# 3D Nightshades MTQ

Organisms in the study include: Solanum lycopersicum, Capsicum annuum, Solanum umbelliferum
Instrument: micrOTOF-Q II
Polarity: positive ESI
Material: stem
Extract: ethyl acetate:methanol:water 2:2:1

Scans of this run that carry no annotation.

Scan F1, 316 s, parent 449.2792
strong (>30%): 337.2753
medium (5-30%): 95.0849 109.1015 113.0011 338.2781
weak (<5%): 93.0686 169.0256 263.2355 339.2826

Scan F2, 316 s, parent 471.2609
strong (>30%): 337.2744 338.2772
medium (5-30%): 134.9804 263.2371 359.2576
weak (<5%): 95.0840 109.1014 123.1179 209.0163 339.2778 360.2588 377.2644

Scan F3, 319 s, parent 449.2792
strong (>30%): 337.2743
medium (5-30%): 95.0843 109.1008 113.0004 338.2774
weak (<5%): 119.0874 123.1132 169.0259 245.2311 263.2351 264.2435 339.2769

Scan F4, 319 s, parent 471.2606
strong (>30%): 337.2730
medium (5-30%): 134.9827 338.2768 377.2684
weak (<5%): 95.0833 97.0646 109.1003 209.0177 263.2373 339.2795 359.2499 360.2596

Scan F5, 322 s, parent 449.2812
strong (>30%): 337.2743
medium (5-30%): 109.1007 113.0000 338.2780
weak (<5%): 95.0861 121.0993 169.0262 263.2391 339.2798

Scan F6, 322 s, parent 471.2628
strong (>30%): 337.2733
medium (5-30%): 95.0841 134.9813 263.2289 338.2755 359.2512
weak (<5%): 93.0721 109.1012 122.1045 123.1209 176.9924 209.0175 245.2245 339.2861 377.2652

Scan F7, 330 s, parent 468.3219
strong (>30%): 327.2906 328.2940
medium (5-30%): 95.0880 141.0147 175.1532 245.0809 296.2987 297.2938 329.2996 337.2766 464.2757
weak (<5%): 298.3044 338.2728

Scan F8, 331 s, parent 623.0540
strong (>30%): 477.9921 540.0036 558.0145
medium (5-30%): 125.9915 204.9759 245.9396 267.9418 269.9384 285.9569 287.9483 289.9456 290.9272 291.9391 309.9522 311.9459 329.9557 331.9531 351.9590 353.9565 373.9636 393.9688 413.9772 415.9733 455.9845 457.9839 475.9884 541.0070 559.0203

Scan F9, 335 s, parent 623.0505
strong (>30%): 331.9540 477.9909 540.0067 558.0153
medium (5-30%): 245.9388 247.9341 265.9444 267.9427 269.9360 274.9352 285.9539 287.9457 289.9454 290.9290 291.9438 329.9673 333.9522 351.9610 353.9539 393.9720 413.9779 414.9709 415.9736 416.9581 455.9839 475.9971 541.0060 559.0184

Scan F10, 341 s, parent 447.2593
strong (>30%): 313.2766 314.2799
medium (5-30%): 95.0810 113.0005 121.0999 134.9767 169.0270 176.9918 196.9898 257.2338 337.2781 353.2616 354.2654 415.2353 416.2138 429.2446

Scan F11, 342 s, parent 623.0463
strong (>30%): 540.0063 558.0175
medium (5-30%): 125.9931 186.9646 245.9398 247.9364 269.9388 274.9364 287.9503 289.9496 290.9348 291.9380 309.9528 311.9468 329.9605 331.9560 333.9495 351.9638 353.9618 373.9656 393.9685 413.9776 415.9748 455.9894 457.9863 475.9902 477.9924 541.0131

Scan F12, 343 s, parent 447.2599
strong (>30%): 313.2735
medium (5-30%): 134.9817 199.0886 209.0421 314.2803 335.2753 337.2706 353.2702 354.2553 354.9619 415.2115 429.2454
weak (<5%): 107.0851 110.1132 393.0353 401.2560 444.2988

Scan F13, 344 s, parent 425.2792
strong (>30%): 113.0000 313.2740
medium (5-30%): 169.0264 314.2790
weak (<5%): 109.1030 257.2440 315.2812

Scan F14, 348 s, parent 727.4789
strong (>30%): 467.4124 552.5176 554.3441 599.4982

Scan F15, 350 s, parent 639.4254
strong (>30%): 184.0687 259.1073 541.7937 579.2557 581.2311

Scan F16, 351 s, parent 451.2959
strong (>30%): 339.2896
medium (5-30%): 113.0008 340.2939
weak (<5%): 93.0698 111.1146 135.1128 169.0237 247.2439 265.2527 266.2514 337.2683 341.2949

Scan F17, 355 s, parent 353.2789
strong (>30%): 121.1017 261.2218
medium (5-30%): 91.0555 93.0684 95.0851 97.0653 105.0698 107.0854 109.1033 119.0804 131.0821 135.1174 145.1013 147.1139 149.1333 159.1169 161.1399 217.2017 230.1431 233.1896 243.2106 244.2135 262.2229 279.2193 335.2672 336.2647
weak (<5%): 133.1052

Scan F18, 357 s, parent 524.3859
strong (>30%): 184.0751
medium (5-30%): 104.1054 124.9987 185.0738 341.3040 506.3587 507.3698 521.3106
weak (<5%): 258.1118 447.2856 448.2804 483.3539 522.3120

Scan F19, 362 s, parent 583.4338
strong (>30%): 491.3498 492.3557
medium (5-30%): 105.0735 119.0854 121.1033 133.1017 145.1049 147.1166 165.0937 169.1014 172.1238 173.1310 177.0951 183.1209 195.1187 197.1296 201.1257 203.1481 209.1341 211.1438 221.1583 223.1526 285.1897 287.0555 287.1993 313.1895 493.3617 501.3779

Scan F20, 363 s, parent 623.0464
strong (>30%): 455.9867 477.9895 540.0050
medium (5-30%): 125.9899 208.9667 245.9396 247.9353 248.9825 267.9386 269.9356 274.9352 287.9478 288.9380 289.9470 290.9295 291.9417 311.9472 331.9542 333.9523 351.9639 353.9590 393.9727 413.9774 415.9753 475.9933 478.9824 541.0043 558.0151

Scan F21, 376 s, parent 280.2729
strong (>30%): 91.0535 93.0693 95.0845 105.0701 107.0849 109.1011 114.0942 121.1001 133.1044 147.1169 245.2255 263.2407
medium (5-30%): 96.0843 97.0659 100.0746 111.1217 112.0804 118.0745 119.0856 123.1140 137.0972 139.1085 148.1271 151.0441 161.1359 165.1705 170.1864 238.2537

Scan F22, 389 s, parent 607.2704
strong (>30%): 519.2363 547.2338 548.2387 579.2579 580.2635
medium (5-30%): 446.2077 447.2182 448.2217 474.2036 475.2100 487.2152 491.2087 520.2402 549.2365 581.2667
weak (<5%): 419.2116 420.2231 473.2012 476.2115 501.2300 521.2455 529.2213 550.2324 551.2723 561.2502 575.2239 589.2472 590.2446

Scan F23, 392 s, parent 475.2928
strong (>30%): 341.3070
medium (5-30%): 209.0223 267.2668 292.0999 342.3018 381.2883 382.2943 443.2505 457.2663 459.8637 472.4013

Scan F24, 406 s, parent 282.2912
strong (>30%): 91.0534 93.0689 95.0844 97.0939 100.0760 107.0863 109.1011 111.0815 114.0929 121.1021 125.0973 135.1161 240.2694 247.2442 265.2536
medium (5-30%): 96.0818 105.0722 110.1008 122.1049 139.1137 149.1330 198.2208 224.2345 238.2501 241.2711 248.2477 264.2685 266.2615

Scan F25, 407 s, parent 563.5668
strong (>30%): 282.2812
medium (5-30%): 97.0990 114.0924 247.2429 265.2537 283.2837
weak (<5%): 95.0847 100.0755 107.0863 109.1012 121.1015 125.0995 128.1070 135.1167 139.1120 149.1326 240.2636 248.2453 266.2562

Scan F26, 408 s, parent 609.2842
strong (>30%): 547.2345 548.2399 607.2527
medium (5-30%): 475.2155 487.2154 502.2336 503.2348 534.2281 549.2455
weak (<5%): 446.2401 447.2308 459.2333 474.2249 476.2278 485.2375 488.2156 491.2176 492.2406 501.2320 504.2383 519.2407 520.2416 529.2312 531.2279 535.2253 550.2461 551.2618

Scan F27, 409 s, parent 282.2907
strong (>30%): 91.0560 93.0685 95.0850 97.0968 100.0757 107.0847 109.1027 111.0846 114.0948 121.1032 135.1159 240.2688 247.2414 265.2556 266.2563
medium (5-30%): 96.0825 105.0680 119.0844 125.0979 133.1031 136.1226 146.1091 149.1330 198.2242 209.1910 241.2705 248.2488 264.2751

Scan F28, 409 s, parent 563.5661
strong (>30%): 247.2407 282.2822
medium (5-30%): 93.0706 95.0842 97.0980 105.0683 109.1019 111.1118 119.0854 123.1213 125.0955 135.1160 147.1163 161.1326 165.0949 203.1456 221.1548 245.2344 263.2328 264.2427 265.2466 266.2533 279.2066 283.2832 284.2874 293.2545 467.3936 543.4763

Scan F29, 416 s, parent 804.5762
strong (>30%): 146.9831 599.5043 621.4871 622.4898
medium (5-30%): 263.2402 465.2379 502.3210 600.5052 601.5109 623.4941 745.4787 746.4774
weak (<5%): 91.0543 95.0854 108.0920 109.1000 121.0999 161.1357 163.0067 264.2364 443.2517 466.2433 503.3303 524.3124 747.4751

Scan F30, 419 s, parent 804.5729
strong (>30%): 146.9819 599.5026 621.4842 622.4884
medium (5-30%): 263.2362 465.2338 502.3275 600.5054 623.4911 745.4761 746.4793
weak (<5%): 95.0844 109.0988 121.1047 123.1155 135.1142 163.0167 264.2435 443.2512 444.2694 466.2408 524.3087 601.5079 747.4871

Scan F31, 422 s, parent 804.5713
strong (>30%): 146.9818 599.5017 621.4872 622.4890
medium (5-30%): 95.0848 263.2367 465.2375 502.3254 600.5056 601.5079 623.4901 745.4781 746.4733
weak (<5%): 109.1044 119.0867 125.0035 135.1167 137.1329 147.1152 163.0144 164.9889 264.2366 335.2560 439.2318 443.2473 466.2441 524.3102

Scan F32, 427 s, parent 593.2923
strong (>30%): 533.5798
medium (5-30%): 447.4939 460.5028 461.5161 505.5320 534.5830 535.5861 561.5891 565.6143 575.6108
weak (<5%): 431.4513 433.5015 446.4828 459.4994 462.5166 473.5293 487.5388 491.5563 492.5443 506.5439 564.5818 566.6255 591.6159

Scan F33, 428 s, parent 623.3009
strong (>30%): 531.5610 540.3316 545.5820 547.5698 549.5816 559.5737 591.6185 592.6232 621.6455
medium (5-30%): 332.1548 394.2098 414.2267 416.2317 456.2632 476.2781 478.2788 485.5268 515.5589 516.5598 532.5676 535.5605 546.5987 548.5839 550.5867 558.3541 560.5754 563.6100 593.6220

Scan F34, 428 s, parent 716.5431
strong (>30%): 575.8524 576.8543
medium (5-30%): 577.8656
weak (<5%): 603.9033

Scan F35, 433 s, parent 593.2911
strong (>30%): 533.5778 534.5820
medium (5-30%): 460.5047 461.5138 535.5818
weak (<5%): 447.4884 505.5345 565.6218

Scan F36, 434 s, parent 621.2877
strong (>30%): 478.2807 540.3326 561.5882
medium (5-30%): 244.0930 248.0827 268.1040 288.1235 290.1336 291.1015 292.1217 310.1387 330.1588 332.1561 334.1432 350.1795 352.1789 394.2113 414.2301 416.2277 456.2636 476.2761 533.5784 558.3550 562.5963 563.5999 593.6332 594.6352 619.6348

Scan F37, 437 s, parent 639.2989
strong (>30%): 565.5859 566.5905
medium (5-30%): 465.5096 466.5142 480.5416 481.5512 521.5674 567.5934 580.6215 581.6266
weak (<5%): 479.5378 503.5498 522.5739 537.5695 582.6248 607.6234 608.6310

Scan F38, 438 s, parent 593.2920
strong (>30%): 533.5743 534.5807
medium (5-30%): 163.8637 460.5080 495.6968 507.5369 536.5800 591.6196

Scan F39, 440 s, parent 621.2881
strong (>30%): 540.3316 561.5889 562.5912
medium (5-30%): 270.1031 275.0983 291.1051 332.1516 352.1728 394.2045 414.2300 416.2287 456.2641 476.2794 478.2807 533.5766 541.3385 558.3559 563.5976 589.6033 593.6348 594.6315
weak (<5%): 126.0677 205.1017 268.1082 290.1205 474.4881 475.5020 534.5780

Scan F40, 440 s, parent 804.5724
strong (>30%): 599.8672 621.8616 622.8665
medium (5-30%): 147.0716 439.4893 465.5150 600.8720 601.8809 623.8696 745.9289 746.9336
weak (<5%): 105.1352 125.0759 163.1173 184.1909 443.5210 444.5297 466.5201 524.6293 624.8697 747.9362

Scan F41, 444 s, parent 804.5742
strong (>30%): 599.5046 621.4846 622.4864
medium (5-30%): 119.0809 146.9806 263.2380 465.2325 466.2388 600.4990 623.4866 745.4800 746.4794
weak (<5%): 108.0853 109.1038 121.0993 123.1170 133.0998 135.1146 164.9902 184.0745 264.2368 444.2772 502.3237 503.3281 524.2982 601.5229 747.4869

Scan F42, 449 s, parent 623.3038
strong (>30%): 545.2546 546.2576 605.2759
medium (5-30%): 547.2603 564.2708 573.2476 574.2509 606.2773
weak (<5%): 421.2389 422.2478 459.2171 460.2216 485.2312 486.2127 503.2414 504.2407 535.2668 536.2650 540.0037 563.2629 565.2736 575.2556 591.2585 607.2795

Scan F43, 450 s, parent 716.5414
strong (>30%): 575.5012 576.5051
medium (5-30%): 95.0836 109.1022 263.2371 306.2789 313.2772 337.2736 577.5112
weak (<5%): 107.0872 123.1162 239.2409 264.2343 282.2811 283.2865 307.2791 338.2751

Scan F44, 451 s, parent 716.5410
strong (>30%): 575.5007 576.5036
medium (5-30%): 263.2354 306.2784 313.2735 337.2762 577.5070
weak (<5%): 95.0854 109.0993 239.2366 282.2746 307.2792 603.5221

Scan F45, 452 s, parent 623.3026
strong (>30%): 540.0043 545.2525 558.0165 605.2725
medium (5-30%): 168.0005 269.9436 274.9311 287.9460 288.9341 289.9481 290.9316 309.9508 311.9490 331.9545 351.9631 373.9597 393.9720 413.9745 415.9693 455.9836 475.9920 477.9895 541.0072 546.2546 547.2607 573.2409 574.2486 606.2796

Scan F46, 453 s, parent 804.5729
strong (>30%): 146.9825 599.5024 621.4842 622.4885 745.4721
medium (5-30%): 184.0793 263.2350 465.2413 466.2408 600.4996 623.4852 746.4764
weak (<5%): 91.0481 95.0932 109.1016 135.1129 137.1413 234.1736 259.0768 337.2808 397.2239 439.2619 467.3715 502.3103 601.5039 602.5312 629.9736 747.4667

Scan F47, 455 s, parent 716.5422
strong (>30%): 575.5009 576.5012
medium (5-30%): 109.1004 263.2367 306.2801 337.2752 577.5042
weak (<5%): 95.0862 96.0911 123.1193 239.2338 264.2429 277.1823 282.2785 307.2790 313.2735 314.2830 603.5298

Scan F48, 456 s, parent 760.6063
strong (>30%): 184.0749
medium (5-30%): 124.9986 185.0788

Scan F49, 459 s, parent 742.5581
strong (>30%): 599.4984 601.5145 602.5153
medium (5-30%): 107.0832 109.1045 120.9647 123.1142 184.0740 263.2353 265.2570 306.2824 307.2812 308.2883 319.2599 337.2758 340.2988 576.5079 600.5013 603.5271 629.4413 630.4354
weak (<5%): 95.0819 119.0906 245.2344 246.2300 264.2404 604.5110 631.5679

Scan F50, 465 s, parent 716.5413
strong (>30%): 575.5020 576.5026
medium (5-30%): 95.0837 109.1007 137.0592 239.2331 263.2375 277.1834 282.2781 306.2789 313.2759 337.2757 573.4904 574.4869 577.5024 589.4589 603.5327 604.5422
weak (<5%): 121.1052 135.1189 249.1863 260.2377 304.2662 307.2858 335.2543 341.3152 601.5200 602.5187

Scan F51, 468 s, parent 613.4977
strong (>30%): 549.2740 550.2787 609.2966 610.2963
medium (5-30%): 335.2629 461.2350 462.2297 463.2399 548.2695 551.2800 608.2914 611.2968
weak (<5%): 261.2353 313.2522 337.2694 434.2310 448.2179 464.2395 475.2296 507.2281 522.2511 547.2696 577.2621 578.2736 581.2896 582.3003 595.4711 596.4716
